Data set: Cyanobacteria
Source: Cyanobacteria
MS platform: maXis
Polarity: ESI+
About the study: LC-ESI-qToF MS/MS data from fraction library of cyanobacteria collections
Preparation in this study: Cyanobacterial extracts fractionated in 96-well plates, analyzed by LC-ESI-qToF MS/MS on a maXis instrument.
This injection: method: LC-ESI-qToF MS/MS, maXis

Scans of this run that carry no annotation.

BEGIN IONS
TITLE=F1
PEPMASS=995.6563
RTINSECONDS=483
509.324 999
510.328 259
511.321 129
992.543 64
995.661 53
437.038 47
752.497 46
521.361 41
550.347 36
659.365 36
141.058 34
282.984 32
283.190 32
512.341 32
383.014 31
647.296 31
738.430 31
785.329 30
887.741 30
168.982 30
236.955 30
283.015 30
END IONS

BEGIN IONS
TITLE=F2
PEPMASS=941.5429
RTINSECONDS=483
941.550 999
631.327 293
923.548 255
463.138 205
704.346 203
697.445 199
363.092 197
347.099 185
365.105 171
896.518 154
257.065 152
717.367 150
535.161 148
759.411 140
924.536 140
477.161 138
855.467 138
815.450 132
814.462 130
440.288 124
729.361 122
245.059 120
END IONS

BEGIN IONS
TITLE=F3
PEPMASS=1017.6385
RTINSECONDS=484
521.360 999
531.304 305
522.363 236
533.314 98
532.312 79
439.225 48
523.369 48
377.136 48
1017.644 47
201.035 43
625.143 42
700.334 41
380.852 41
840.513 39
523.489 38
1002.789 37
648.187 36
276.048 35
517.383 35
557.134 35
607.204 35
673.177 35
END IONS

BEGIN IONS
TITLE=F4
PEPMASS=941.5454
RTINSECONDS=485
941.544 999
703.352 123
759.417 98
631.330 82
813.463 70
463.142 63
347.095 58
257.061 57
632.333 57
717.367 57
441.294 42
477.159 42
773.430 42
895.501 41
896.507 40
731.377 39
746.397 38
185.040 37
815.475 36
547.230 35
774.432 33
924.542 33
END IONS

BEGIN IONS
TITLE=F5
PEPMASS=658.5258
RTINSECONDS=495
658.526 999
474.379 151
236.148 89
475.384 82
420.288 81
456.371 78
628.396 58
406.863 54
494.681 53
497.456 51
379.978 50
521.025 50
119.048 48
237.157 47
586.426 47
149.127 44
402.155 43
465.213 43
162.087 42
226.955 42
412.380 42
303.240 41
END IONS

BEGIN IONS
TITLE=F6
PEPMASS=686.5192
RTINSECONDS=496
686.520 999
236.151 201
474.382 184
448.287 179
456.361 111
684.504 111
684.447 109
92.084 106
683.503 102
187.088 90
474.580 89
561.266 89
237.154 87
611.297 87
274.169 84
669.881 84
133.083 82
430.284 80
494.318 80
583.257 80
430.146 78
616.276 78
END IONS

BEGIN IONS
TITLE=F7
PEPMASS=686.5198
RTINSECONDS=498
686.519 999
474.380 190
236.149 135
448.292 87
684.455 76
475.381 63
214.126 62
457.377 58
144.106 47
225.065 46
392.326 46
430.282 46
682.976 46
226.956 42
269.095 41
683.476 40
263.124 37
670.536 37
682.380 36
352.659 35
412.951 35
450.293 35
END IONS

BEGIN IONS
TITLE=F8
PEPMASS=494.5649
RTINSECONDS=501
494.564 999
288.925 105
226.952 58
305.100 46
492.552 43
487.777 40
328.869 39
291.173 36
365.158 36
356.151 35
368.176 35
139.888 34
293.047 34
360.873 34
451.252 34
284.118 33
70.984 33
242.275 33
226.979 31
460.793 31
311.172 30
225.163 29
END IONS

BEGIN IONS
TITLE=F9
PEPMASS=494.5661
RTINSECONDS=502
494.566 999
226.952 93
492.763 69
487.702 57
288.923 54
492.540 54
220.933 50
210.117 49
489.237 48
461.224 47
397.196 45
188.102 42
191.031 41
363.657 39
471.808 39
416.237 38
433.205 38
412.235 36
207.038 35
158.962 34
242.278 34
313.275 34
END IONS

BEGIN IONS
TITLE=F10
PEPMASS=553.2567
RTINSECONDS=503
553.253 999
509.341 83
371.253 81
376.081 81
133.101 75
503.265 75
528.355 75
338.306 69
350.889 69
490.444 69
504.168 69
534.563 69
110.974 67
509.980 67
153.135 66
199.156 66
247.094 64
348.663 63
482.180 61
172.966 58
243.025 58
292.914 58
END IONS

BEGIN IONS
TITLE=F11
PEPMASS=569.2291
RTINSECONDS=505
569.230 999
362.924 94
549.477 66
371.241 59
531.475 56
420.291 54
173.021 51
158.967 49
268.977 47
293.221 46
451.349 46
456.114 46
456.829 45
420.871 44
567.521 43
313.124 42
359.158 42
492.271 42
275.211 41
313.277 41
304.120 40
281.073 39
END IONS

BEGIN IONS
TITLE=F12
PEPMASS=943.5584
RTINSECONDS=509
943.557 999
703.363 231
527.271 166
717.364 129
226.951 127
632.335 126
941.536 126
631.336 116
814.462 107
925.553 107
479.160 102
335.256 99
605.243 99
543.402 92
841.455 92
816.440 90
869.504 88
717.460 87
931.423 87
158.965 83
187.145 83
846.440 83
END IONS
